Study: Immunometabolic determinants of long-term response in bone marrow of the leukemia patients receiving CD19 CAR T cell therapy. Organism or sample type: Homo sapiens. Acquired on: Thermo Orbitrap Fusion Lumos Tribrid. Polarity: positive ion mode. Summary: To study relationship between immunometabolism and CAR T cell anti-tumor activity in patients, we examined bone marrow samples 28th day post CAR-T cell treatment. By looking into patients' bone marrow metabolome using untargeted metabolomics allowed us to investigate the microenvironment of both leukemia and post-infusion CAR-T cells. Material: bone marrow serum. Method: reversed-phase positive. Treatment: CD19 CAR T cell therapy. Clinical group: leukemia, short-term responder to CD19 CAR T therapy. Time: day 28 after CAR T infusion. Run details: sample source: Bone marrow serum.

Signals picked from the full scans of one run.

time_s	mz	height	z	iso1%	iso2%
309	151.061	2.0e6	1	7	-
311	140.982	2.3e6	-	-	-
311	125.986	1.5e6	-	-	-
311	459.804	1.0e6	-	-	-
311	122.096	9.2e5	-	-	-
311	295.129	8.6e5	1	16	-
311	120.024	7.0e5	-	-	-
311	139.987	6.3e5	-	-	-
311	138.055	7.7e5	-	-	-
312	499.412	1.2e6	-	-	-
313	167.977	4.5e6	-	-	-
313	453.162	3.6e6	1	21	-
313	158.003	2.8e6	-	-	-
313	140.982	2.2e6	-	-	-
313	113.964	2.1e6	-	-	-
313	162.998	2.0e6	-	-	-
313	130.008	1.3e6	1	5	-
313	499.245	1.2e6	3	54	-
313	216.069	1.2e6	1	11	-
313	573.273	1.2e6	-	-	-
313	598.892	1.2e6	-	-	-
313	477.895	9.4e5	3	54	-
313	329.143	8.9e5	-	-	-
313	573.473	8.5e5	-	-	-
313	573.073	8.3e5	-	-	-
313	130.966	7.9e5	-	-	-
313	478.063	7.9e5	-	-	-
313	499.078	7.7e5	2	87	-
313	599.093	6.6e5	-	-	-
313	598.692	6.3e5	-	-	-
314	125.986	1.6e6	-	-	-
318	311.124	1.7e6	1	16	-
319	138.986	2.6e6	-	-	-
319	130.966	7.4e5	-	-	-
320	120.024	6.9e5	-	-	-
321	139.987	6.8e5	-	-	-
322	295.041	3.4e6	1	10	7
322	232.166	3.3e6	1	9	-
322	267.046	2.8e6	1	9	27
322	286.025	1.9e6	-	-	-
322	142.549	1.7e6	-	-	-
322	435.136	1.1e6	-	-	-
322	206.081	9.5e5	-	-	-
322	124.076	9.3e5	-	-	-
322	133.544	7.5e5	-	-	-
322	271.060	7.2e5	-	-	-
322	150.536	6.9e5	-	-	-
323	258.091	2.5e6	1	12	-
324	138.986	2.6e6	-	-	-
324	125.986	1.7e6	-	-	-
325	430.092	9.1e5	1	24	-
325	254.059	1.8e6	1	9	-
326	232.154	4.3e6	1	10	-
326	170.117	7.9e5	-	-	-
327	140.071	4.6e6	1	7	-
327	158.081	1.1e6	1	9	-
327	151.039	1.1e6	-	-	-
327	266.014	9.7e5	-	-	-
327	284.024	9.1e5	-	-	-
327	307.041	6.9e5	-	-	-
327	451.083	6.5e5	-	-	-
327	429.148	6.3e5	-	-	-
329	162.998	3.2e6	-	-	-
330	138.986	2.3e6	-	-	-
330	319.094	6.6e5	-	-	-
330	139.987	6.4e5	1	13	-
330	190.107	1.6e6	-	-	-
330	125.986	1.5e6	1	4	-
330	379.712	7.6e5	2	39	-
332	140.982	1.8e6	-	-	-
332	122.096	1.1e6	-	-	-
332	126.136	9.5e5	-	-	-
333	232.155	4.1e6	1	10	-
333	209.090	2.0e6	1	10	-
333	124.076	9.0e5	-	-	-
333	232.166	8.7e5	-	-	-
333	143.040	8.3e5	-	-	-
334	220.118	1.2e6	-	-	-
334	181.072	1.1e6	-	-	-
334	384.115	8.8e5	1	16	-
334	312.130	8.5e5	-	-	-
335	113.964	2.0e6	-	-	-
336	138.986	2.0e6	-	-	-
336	243.183	9.0e5	-	-	-
336	485.359	7.3e5	-	-	-
336	145.035	6.9e5	-	-	-
337	195.123	4.1e6	1	7	2
337	217.105	3.0e6	1	9	-
337	240.181	1.9e6	1	10	-
337	277.130	1.7e6	1	14	16
337	173.129	9.0e5	-	-	-
337	408.096	6.9e5	1	18	-
337	130.008	1.3e6	-	-	-
337	149.966	1.2e6	-	-	-
337	122.096	8.8e5	-	-	-
337	130.966	7.0e5	-	-	-
338	302.197	4.2e6	1	14	-
338	113.964	2.2e6	-	-	-
338	128.951	1.3e6	-	-	-
338	143.040	8.6e5	-	-	-
